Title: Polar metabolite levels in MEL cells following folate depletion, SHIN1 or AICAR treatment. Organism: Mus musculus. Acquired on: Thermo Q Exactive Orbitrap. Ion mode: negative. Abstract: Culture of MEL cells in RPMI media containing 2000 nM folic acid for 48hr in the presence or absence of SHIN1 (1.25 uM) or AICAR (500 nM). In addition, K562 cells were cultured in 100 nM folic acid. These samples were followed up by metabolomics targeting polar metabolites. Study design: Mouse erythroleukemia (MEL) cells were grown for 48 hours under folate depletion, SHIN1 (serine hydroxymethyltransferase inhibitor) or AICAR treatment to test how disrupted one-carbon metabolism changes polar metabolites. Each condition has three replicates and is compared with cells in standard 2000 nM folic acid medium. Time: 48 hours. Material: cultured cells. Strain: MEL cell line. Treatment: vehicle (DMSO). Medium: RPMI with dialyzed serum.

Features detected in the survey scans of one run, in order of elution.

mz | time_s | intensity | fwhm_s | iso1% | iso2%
158.009 | 352 | 1.3e5 | 6 | - | -
230.035 | 352 | 1.1e5 | 13 | - | -
371.046 | 352 | 7.0e4 | 53 | - | -
332.081 | 352 | 6.3e4 | 66 | - | -
171.041 | 354 | 2.3e5 | 16 | - | -
198.040 | 354 | 2.0e5 | 91 | - | -
373.041 | 355 | 5.1e5 | 51 | - | -
111.020 | 355 | 3.1e5 | 33 | - | -
206.067 | 355 | 1.7e5 | 48 | - | -
141.019 | 355 | 1.2e5 | 13 | - | -
160.061 | 357 | 1.6e5 | 76 | - | -
421.043 | 357 | 1.0e5 | 23 | - | -
184.061 | 357 | 8.5e4 | 25 | - | -
222.033 | 357 | 7.5e4 | 19 | - | -
131.090 | 359 | 5.2e5 | 19 | 7 | -
124.004 | 359 | 2.6e5 | 30 | - | -
159.030 | 359 | 2.2e5 | 25 | - | -
433.079 | 359 | 9.0e4 | 30 | - | -
141.019 | 361 | 1.4e5 | 6 | - | -
85.029 | 362 | 4.9e5 | 23 | - | -
144.975 | 364 | 7.6e4 | 89 | - | -
142.998 | 365 | 8.8e5 | 9 | - | -
237.025 | 365 | 1.3e5 | 55 | - | -
412.073 | 365 | 1.2e5 | 29 | - | -
280.030 | 365 | 6.2e4 | 32 | - | -
144.006 | 367 | 3.6e5 | 120 | - | -
261.061 | 367 | 2.0e5 | 35 | - | -
267.073 | 367 | 1.3e5 | 19 | - | -
275.088 | 367 | 9.8e4 | 33 | - | -
118.998 | 367 | 8.0e4 | 69 | - | -
157.033 | 367 | 6.7e4 | 64 | - | -
208.986 | 367 | 6.2e4 | 45 | - | -
221.030 | 368 | 8.5e5 | 7 | - | -
413.057 | 368 | 8.0e5 | 7 | 16 | -
103.003 | 368 | 5.7e5 | 14 | - | -
149.045 | 368 | 2.3e5 | 20 | - | -
384.050 | 370 | 1.2e5 | 29 | 36 | -
390.067 | 370 | 8.6e4 | 35 | - | -
193.023 | 370 | 7.9e4 | 48 | - | -
124.004 | 371 | 3.2e5 | 36 | - | -
141.019 | 371 | 3.1e5 | 17 | - | -
325.041 | 371 | 3.0e5 | 56 | - | -
377.054 | 371 | 2.7e5 | 17 | - | -
369.007 | 371 | 9.4e4 | 19 | - | -
281.014 | 371 | 9.0e4 | 23 | - | -
290.040 | 371 | 7.6e4 | 32 | - | -
317.015 | 371 | 7.4e4 | 37 | - | -
382.063 | 371 | 6.6e4 | 29 | - | -
352.088 | 371 | 6.1e4 | 17 | - | -
368.047 | 372 | 2.0e5 | 27 | - | -
390.036 | 372 | 1.7e5 | 20 | - | -
381.031 | 372 | 1.4e5 | 26 | - | -
308.025 | 372 | 1.1e5 | 45 | - | -
351.020 | 372 | 8.2e4 | 30 | - | -
437.038 | 372 | 8.0e4 | 20 | - | -
376.056 | 372 | 6.0e4 | 20 | - | -
391.032 | 374 | 6.3e5 | 22 | - | -
349.058 | 374 | 5.7e5 | 19 | - | -
189.004 | 374 | 4.4e5 | 32 | - | -
185.020 | 374 | 3.5e5 | 68 | - | -
411.041 | 374 | 2.7e5 | 32 | 15 | -
353.036 | 374 | 2.2e5 | 40 | - | -
194.991 | 374 | 1.9e5 | 27 | - | -
410.058 | 374 | 9.7e4 | 24 | - | -
319.030 | 374 | 8.6e4 | 101 | - | -
383.046 | 375 | 8.4e5 | 29 | - | -
85.029 | 375 | 8.3e5 | 26 | 4 | -
289.037 | 375 | 7.5e5 | 33 | - | -
102.019 | 375 | 5.4e5 | 17 | - | -
362.041 | 375 | 3.0e5 | 29 | - | -
83.014 | 375 | 2.9e5 | 33 | - | -
288.041 | 375 | 2.0e5 | 29 | - | -
115.999 | 375 | 1.3e5 | 67 | - | -
348.062 | 375 | 1.2e5 | 17 | - | -
390.048 | 375 | 1.2e5 | 29 | - | -
144.002 | 375 | 1.0e5 | 35 | - | -
381.048 | 375 | 9.8e4 | 35 | - | -
96.009 | 375 | 7.1e4 | 69 | - | -
226.996 | 377 | 9.0e5 | 29 | 7 | 35
364.052 | 377 | 4.1e5 | 30 | - | -
165.040 | 377 | 3.1e5 | 43 | - | -
321.063 | 377 | 3.1e5 | 19 | 14 | -
231.014 | 377 | 2.4e5 | 46 | - | -
409.043 | 377 | 1.3e5 | 24 | - | -
401.058 | 377 | 1.3e5 | 26 | - | -
292.030 | 377 | 8.7e4 | 40 | - | -
203.082 | 378 | 1.1e5 | 19 | - | -
112.012 | 378 | 1.0e5 | 33 | - | -
373.062 | 378 | 9.7e4 | 39 | - | -
156.030 | 380 | 9.4e5 | 65 | - | -
337.041 | 380 | 2.3e5 | 48 | - | -
243.014 | 380 | 1.6e5 | 36 | - | -
118.014 | 380 | 9.8e4 | 26 | - | -
256.019 | 380 | 9.7e4 | 67 | - | -
429.052 | 380 | 9.5e4 | 24 | - | -
91.028 | 380 | 8.6e4 | 78 | - | -
163.017 | 380 | 7.1e4 | 20 | - | -
290.023 | 380 | 7.0e4 | 61 | - | -
374.036 | 381 | 2.5e5 | 35 | - | -
209.030 | 381 | 2.0e5 | 46 | - | -
